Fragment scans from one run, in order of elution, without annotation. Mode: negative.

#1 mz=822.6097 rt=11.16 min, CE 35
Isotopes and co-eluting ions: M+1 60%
92.893 <440>;
102.947 <561>;
109.036 <522>;
209.093 <767>;
278.913 <1000>;
358.232 <891>;
395.849 <844>;
415.065 <768>;
523.134 <943>

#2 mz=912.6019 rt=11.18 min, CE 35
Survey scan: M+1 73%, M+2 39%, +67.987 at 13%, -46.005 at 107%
152.072 <33>;
265.765 <41>;
271.792 <41>;
279.816 <39>;
289.359 <42>;
328.659 <41>;
745.507 <56>;
759.522 <55>;
776.548 <247>;
866.596 <1000>

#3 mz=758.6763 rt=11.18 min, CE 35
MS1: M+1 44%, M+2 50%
92.998 <174>;
101.879 <218>;
203.773 <298>;
224.940 <291>;
321.757 <355>;
336.151 <378>;
457.506 <330>;
559.766 <330>;
655.527 <427>;
758.676 <1000>

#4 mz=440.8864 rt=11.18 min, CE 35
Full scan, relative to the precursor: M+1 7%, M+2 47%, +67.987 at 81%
88.973 <48>;
123.156 <54>;
146.960 <342>;
174.955 <1000>;
206.885 <47>;
304.912 <988>;
342.848 <55>

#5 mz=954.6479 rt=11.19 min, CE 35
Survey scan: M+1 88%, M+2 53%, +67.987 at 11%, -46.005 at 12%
123.121 <51>;
141.038 <47>;
150.120 <44>;
171.119 <50>;
191.022 <46>;
198.252 <49>;
227.234 <52>;
284.797 <59>;
310.840 <62>;
778.544 <305>;
820.582 <285>;
910.645 <1000>

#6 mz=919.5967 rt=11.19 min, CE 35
100.933 <53>;
158.974 <56>;
609.508 <45>;
741.604 <1000>;
873.700 <396>

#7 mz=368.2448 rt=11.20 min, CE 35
67.064 <257>;
154.982 <275>;
224.076 <559>;
227.815 <265>;
268.065 <401>;
296.097 <760>;
324.093 <1000>

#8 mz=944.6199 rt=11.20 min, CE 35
98.957 <409>;
125.167 <689>;
133.979 <660>;
216.068 <927>;
326.385 <951>;
361.845 <848>;
494.304 <930>;
560.563 <934>;
692.979 <1000>

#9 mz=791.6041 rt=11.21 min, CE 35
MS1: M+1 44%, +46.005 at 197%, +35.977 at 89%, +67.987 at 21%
107.984 <61>;
240.096 <87>;
300.906 <112>;
304.737 <103>;
389.050 <96>;
488.445 <91>;
627.517 <361>;
627.635 <109>;
655.549 <1000>;
745.600 <702>

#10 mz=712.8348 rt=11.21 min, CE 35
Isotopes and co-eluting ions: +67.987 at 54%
100.013 <179>;
146.962 <202>;
174.956 <787>;
182.007 <170>;
191.117 <203>;
304.914 <1000>;
372.902 <323>;
440.890 <210>;
446.192 <181>;
471.265 <222>;
508.875 <207>

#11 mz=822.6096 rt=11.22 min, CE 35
191.806 <684>;
217.880 <688>;
250.870 <816>;
267.758 <680>;
533.772 <833>;
593.981 <810>;
664.521 <1000>

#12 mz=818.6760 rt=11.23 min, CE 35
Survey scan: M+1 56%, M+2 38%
102.117 <22>;
247.074 <39>;
428.428 <39>;
455.802 <47>;
818.676 <1000>

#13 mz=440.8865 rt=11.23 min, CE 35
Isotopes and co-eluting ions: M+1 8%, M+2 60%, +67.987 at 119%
109.115 <44>;
146.960 <239>;
174.955 <1000>;
192.883 <48>;
244.273 <52>;
266.219 <48>;
304.912 <871>

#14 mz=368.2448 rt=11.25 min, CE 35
92.019 <337>;
99.861 <362>;
165.859 <336>;
224.076 <628>;
263.750 <347>;
268.066 <392>;
296.097 <681>;
305.145 <374>;
324.091 <1000>;
342.923 <379>

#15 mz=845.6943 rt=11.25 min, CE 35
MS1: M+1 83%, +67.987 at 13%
104.865 <518>;
123.103 <622>;
135.067 <635>;
298.019 <799>;
366.426 <877>;
401.290 <965>;
571.905 <841>;
823.650 <1000>

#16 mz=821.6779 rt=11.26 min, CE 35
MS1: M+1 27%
99.119 <72>;
123.048 <145>;
152.902 <125>;
215.157 <132>;
246.149 <141>;
348.720 <135>;
362.166 <158>;
429.774 <169>;
456.122 <178>;
482.166 <145>;
505.777 <147>;
821.677 <1000>

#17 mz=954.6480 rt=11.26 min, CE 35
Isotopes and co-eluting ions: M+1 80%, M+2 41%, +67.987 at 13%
111.139 <66>;
155.972 <80>;
158.816 <78>;
239.757 <87>;
252.098 <94>;
262.002 <96>;
266.254 <94>;
328.188 <98>;
438.767 <100>;
486.079 <121>;
524.429 <98>;
528.608 <128>;
573.195 <116>;
663.238 <105>;
767.510 <118>;
778.542 <517>;
820.584 <249>;
910.645 <1000>

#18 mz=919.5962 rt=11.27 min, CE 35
100.933 <35>;
158.974 <55>;
609.507 <36>;
741.604 <1000>;
873.699 <410>

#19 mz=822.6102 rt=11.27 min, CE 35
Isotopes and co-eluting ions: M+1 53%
90.096 <544>;
113.902 <637>;
115.031 <599>;
127.142 <690>;
133.891 <720>;
145.060 <676>;
149.951 <887>;
213.155 <869>;
216.822 <885>;
259.879 <956>;
289.358 <1000>;
432.803 <930>

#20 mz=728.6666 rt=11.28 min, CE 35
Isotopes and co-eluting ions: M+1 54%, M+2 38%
140.028 <661>;
228.918 <737>;
234.174 <647>;
240.904 <657>;
399.380 <734>;
399.747 <703>;
474.665 <761>;
728.668 <1000>

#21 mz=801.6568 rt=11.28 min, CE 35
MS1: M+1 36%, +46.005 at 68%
106.945 <453>;
115.135 <460>;
118.058 <540>;
134.979 <558>;
142.127 <535>;
157.806 <612>;
171.119 <528>;
227.200 <1000>;
460.659 <782>

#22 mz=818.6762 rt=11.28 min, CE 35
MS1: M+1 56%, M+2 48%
105.054 <26>;
106.968 <23>;
133.019 <30>;
167.994 <32>;
175.123 <29>;
181.863 <31>;
267.105 <32>;
367.290 <36>;
455.138 <44>;
701.351 <42>;
818.676 <1000>

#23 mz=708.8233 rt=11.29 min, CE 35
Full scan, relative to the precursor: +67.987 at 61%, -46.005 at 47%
123.091 <408>;
164.927 <1000>;
174.956 <748>;
181.901 <523>;
228.231 <459>;
236.741 <415>;
242.943 <734>;
283.780 <410>;
292.154 <425>;
327.268 <408>;
368.889 <546>;
425.773 <449>;
585.159 <450>;
620.430 <474>

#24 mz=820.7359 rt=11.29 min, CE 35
108.983 <664>;
148.817 <840>;
195.933 <969>;
205.220 <848>;
210.819 <829>;
252.191 <993>;
274.039 <962>;
370.930 <1000>;
581.686 <998>

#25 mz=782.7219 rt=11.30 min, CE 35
89.920 <107>;
96.012 <120>;
104.850 <138>;
108.055 <140>;
110.097 <157>;
154.895 <229>;
325.391 <259>;
361.427 <229>;
362.966 <227>;
395.043 <228>;
411.393 <224>;
435.682 <276>;
721.979 <266>;
736.716 <1000>

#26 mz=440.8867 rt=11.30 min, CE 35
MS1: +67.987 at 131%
98.926 <44>;
123.011 <73>;
144.128 <48>;
146.960 <314>;
174.955 <1000>;
304.912 <849>;
423.936 <42>

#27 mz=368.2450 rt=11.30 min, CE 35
114.891 <237>;
126.925 <247>;
156.024 <240>;
156.998 <306>;
218.265 <309>;
224.076 <851>;
244.156 <254>;
296.097 <688>;
323.303 <262>;
324.092 <1000>

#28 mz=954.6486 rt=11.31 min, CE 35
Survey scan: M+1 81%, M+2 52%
101.075 <30>;
353.036 <32>;
518.462 <31>;
618.228 <36>;
733.576 <33>;
759.527 <43>;
776.551 <39>;
777.542 <305>;
819.579 <126>;
824.705 <32>;
891.628 <69>;
909.645 <1000>;
949.656 <39>

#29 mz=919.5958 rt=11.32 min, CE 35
100.933 <33>;
115.920 <36>;
158.974 <43>;
309.278 <47>;
609.507 <43>;
741.604 <1000>;
873.699 <325>;
873.789 <35>

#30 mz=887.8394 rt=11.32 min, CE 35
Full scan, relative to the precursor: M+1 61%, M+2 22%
92.904 <51>;
104.938 <62>;
120.149 <71>;
123.139 <72>;
139.012 <82>;
163.162 <75>;
181.990 <86>;
183.924 <78>;
205.895 <83>;
295.172 <89>;
339.325 <346>;
406.417 <89>;
444.064 <93>;
547.506 <372>;
887.840 <1000>

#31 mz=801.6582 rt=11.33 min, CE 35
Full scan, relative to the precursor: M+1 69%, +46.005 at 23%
105.977 <114>;
170.853 <192>;
185.127 <181>;
222.892 <181>;
227.200 <1000>;
252.123 <203>;
457.732 <179>;
575.955 <201>;
630.948 <221>;
656.952 <248>

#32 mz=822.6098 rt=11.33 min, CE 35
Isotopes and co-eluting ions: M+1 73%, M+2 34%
93.886 <483>;
109.895 <573>;
121.899 <705>;
141.895 <667>;
188.838 <872>;
230.751 <811>;
293.697 <917>;
391.020 <830>;
408.980 <857>;
437.444 <969>;
463.193 <991>;
505.532 <1000>;
649.638 <800>

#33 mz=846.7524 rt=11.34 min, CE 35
95.955 <460>;
102.869 <491>;
127.933 <498>;
181.877 <844>;
195.139 <754>;
256.275 <811>;
257.937 <825>;
347.197 <766>;
347.904 <789>;
389.264 <878>;
411.726 <782>;
826.202 <1000>

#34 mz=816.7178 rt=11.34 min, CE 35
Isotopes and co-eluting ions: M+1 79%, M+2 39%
100.104 <124>;
109.875 <117>;
145.063 <154>;
160.853 <181>;
188.113 <179>;
269.301 <220>;
344.690 <198>;
498.450 <644>;
694.845 <216>;
780.742 <1000>;
816.716 <532>

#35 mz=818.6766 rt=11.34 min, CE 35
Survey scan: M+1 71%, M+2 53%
117.899 <190>;
155.897 <232>;
236.999 <248>;
450.304 <279>;
486.793 <313>;
739.268 <333>;
780.743 <401>;
818.678 <1000>

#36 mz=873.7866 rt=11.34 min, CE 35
112.985 <1000>;
121.068 <49>;
142.967 <50>;
160.142 <56>;
179.050 <57>;
182.973 <73>;
282.311 <70>;
304.036 <63>;
309.278 <261>;
441.797 <61>;
452.819 <65>;
523.326 <69>;
645.524 <93>;
664.875 <73>;
736.192 <79>;
741.607 <80>;
827.727 <339>;
873.784 <263>

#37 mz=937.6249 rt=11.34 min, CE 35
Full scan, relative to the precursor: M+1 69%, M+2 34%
107.878 <69>;
219.041 <98>;
248.107 <101>;
320.124 <103>;
380.306 <107>;
443.211 <116>;
454.073 <99>;
468.343 <107>;
595.419 <124>;
685.863 <105>;
760.521 <166>;
892.623 <1000>;
920.839 <118>

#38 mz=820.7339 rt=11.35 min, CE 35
107.095 <624>;
116.024 <588>;
123.112 <663>;
185.788 <817>;
329.944 <1000>;
447.546 <881>;
589.916 <999>;
599.407 <966>;
682.991 <895>

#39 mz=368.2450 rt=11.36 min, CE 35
98.061 <257>;
103.853 <311>;
159.977 <274>;
224.076 <326>;
296.096 <506>;
324.091 <1000>

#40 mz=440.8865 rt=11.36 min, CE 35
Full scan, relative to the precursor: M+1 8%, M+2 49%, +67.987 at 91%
67.030 <44>;
146.960 <367>;
172.943 <46>;
174.955 <1000>;
220.250 <47>;
225.277 <52>;
245.136 <49>;
304.912 <788>;
328.911 <45>;
431.370 <61>

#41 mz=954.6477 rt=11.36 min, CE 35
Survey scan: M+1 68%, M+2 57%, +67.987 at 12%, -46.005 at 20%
234.967 <35>;
246.719 <34>;
320.167 <39>;
759.526 <76>;
761.505 <55>;
769.891 <46>;
777.544 <387>;
819.580 <222>;
891.618 <55>;
909.645 <1000>

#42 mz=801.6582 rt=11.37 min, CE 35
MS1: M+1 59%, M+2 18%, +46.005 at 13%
96.122 <205>;
110.022 <247>;
123.142 <347>;
213.199 <393>;
227.201 <1000>;
258.007 <376>;
284.341 <385>;
284.357 <437>;
311.956 <352>;
390.766 <391>;
596.549 <388>;
603.101 <365>;
697.991 <421>;
728.377 <387>

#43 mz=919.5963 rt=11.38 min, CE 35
100.933 <51>;
158.974 <52>;
609.506 <37>;
627.517 <31>;
741.604 <1000>;
873.700 <349>

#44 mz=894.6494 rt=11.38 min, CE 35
92.955 <283>;
96.862 <281>;
101.133 <280>;
131.995 <458>;
155.192 <444>;
162.828 <443>;
186.184 <471>;
232.778 <526>;
243.308 <519>;
283.263 <998>;
454.219 <603>;
553.745 <728>;
848.775 <1000>;
888.405 <634>

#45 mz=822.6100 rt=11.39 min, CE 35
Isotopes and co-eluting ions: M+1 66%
94.924 <593>;
109.847 <694>;
123.028 <985>;
343.117 <1000>

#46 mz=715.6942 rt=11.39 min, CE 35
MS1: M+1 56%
92.974 <81>;
115.987 <75>;
139.137 <83>;
187.989 <77>;
190.053 <78>;
199.170 <222>;
226.784 <90>;
227.202 <180>;
248.843 <88>;
267.793 <81>;
317.261 <77>;
352.837 <109>;
679.403 <91>;
682.224 <80>;
715.700 <1000>

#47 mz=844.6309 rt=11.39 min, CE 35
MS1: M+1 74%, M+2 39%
94.866 <434>;
107.092 <461>;
109.133 <429>;
114.963 <607>;
121.987 <515>;
149.095 <546>;
158.974 <682>;
388.803 <732>;
627.518 <1000>

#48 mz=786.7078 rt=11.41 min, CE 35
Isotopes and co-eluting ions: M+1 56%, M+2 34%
94.904 <225>;
98.996 <160>;
109.970 <212>;
174.955 <569>;
193.993 <306>;
216.906 <309>;
217.885 <321>;
238.825 <298>;
239.000 <284>;
242.942 <436>;
243.099 <296>;
317.137 <387>;
395.897 <381>;
433.199 <331>;
643.470 <362>;
750.731 <821>;
786.709 <1000>

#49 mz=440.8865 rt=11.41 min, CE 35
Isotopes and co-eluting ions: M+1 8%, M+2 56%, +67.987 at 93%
146.960 <283>;
150.100 <39>;
154.867 <45>;
174.955 <1000>;
190.931 <44>;
196.179 <41>;
248.922 <57>;
261.877 <42>;
304.912 <676>;
335.689 <44>;
408.812 <46>

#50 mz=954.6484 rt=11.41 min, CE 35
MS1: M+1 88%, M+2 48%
142.089 <32>;
151.112 <32>;
213.008 <36>;
241.888 <38>;
358.399 <50>;
493.380 <45>;
675.990 <47>;
768.628 <53>;
776.551 <83>;
777.541 <331>;
802.565 <64>;
819.580 <183>;
909.645 <1000>

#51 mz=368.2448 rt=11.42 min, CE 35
82.971 <384>;
102.949 <435>;
123.165 <446>;
155.864 <391>;
182.233 <399>;
199.044 <428>;
224.076 <661>;
281.873 <408>;
296.096 <934>;
324.092 <1000>

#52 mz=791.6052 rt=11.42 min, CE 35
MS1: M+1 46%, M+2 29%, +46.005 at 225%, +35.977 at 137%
98.900 <64>;
103.003 <48>;
103.094 <51>;
109.922 <52>;
146.922 <76>;
200.083 <85>;
413.796 <107>;
487.444 <90>;
497.877 <93>;
627.518 <406>;
655.549 <1000>;
745.398 <167>;
745.600 <930>

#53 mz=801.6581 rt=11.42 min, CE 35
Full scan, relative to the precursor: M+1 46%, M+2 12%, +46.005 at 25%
105.035 <562>;
122.099 <482>;
135.174 <592>;
160.169 <646>;
227.201 <849>;
273.239 <771>;
288.803 <703>;
294.222 <999>;
300.968 <762>;
391.699 <890>;
503.701 <832>;
561.236 <940>;
564.516 <935>;
736.853 <953>;
767.348 <1000>

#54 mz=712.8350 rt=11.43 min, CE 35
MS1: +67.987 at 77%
85.922 <138>;
174.956 <533>;
304.914 <1000>;
372.900 <198>;
699.300 <128>

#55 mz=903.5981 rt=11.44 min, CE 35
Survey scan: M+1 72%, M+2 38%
110.072 <331>;
112.985 <1000>;
115.098 <333>;
128.047 <459>;
141.012 <359>;
141.987 <545>;
148.162 <415>;
190.219 <503>;
338.822 <632>;
339.673 <597>;
496.198 <540>;
660.805 <588>

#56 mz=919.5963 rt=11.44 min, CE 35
100.933 <30>;
158.974 <35>;
609.506 <49>;
627.518 <39>;
741.604 <1000>;
873.700 <355>

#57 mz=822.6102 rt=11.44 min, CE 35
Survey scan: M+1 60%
99.063 <387>;
143.917 <592>;
161.990 <580>;
262.188 <770>;
433.176 <799>;
615.592 <815>;
663.121 <1000>;
774.706 <846>;
776.746 <864>

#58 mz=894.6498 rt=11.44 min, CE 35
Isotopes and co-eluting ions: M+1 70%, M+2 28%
120.045 <507>;
123.121 <620>;
200.023 <765>;
283.885 <818>;
319.182 <815>;
398.788 <752>;
635.952 <1000>;
871.298 <771>

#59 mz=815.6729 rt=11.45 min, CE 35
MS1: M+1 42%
119.148 <330>;
160.123 <549>;
180.900 <511>;
241.216 <1000>;
288.155 <455>;
314.828 <550>;
391.190 <465>;
547.705 <498>

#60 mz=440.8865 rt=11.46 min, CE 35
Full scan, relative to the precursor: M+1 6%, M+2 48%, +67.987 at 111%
86.981 <42>;
141.025 <44>;
146.960 <333>;
174.955 <1000>;
304.912 <768>;
359.820 <50>;
362.822 <62>

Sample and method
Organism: Homo sapiens
Acquired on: Obitrap ID-X Tribrid
This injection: material: tibial bone; time: 834 days post-mortem; decomposition stage: Skeletonised; clinical group: deceased body donor; method: HILIC, negative ESI, metabolomics
Title: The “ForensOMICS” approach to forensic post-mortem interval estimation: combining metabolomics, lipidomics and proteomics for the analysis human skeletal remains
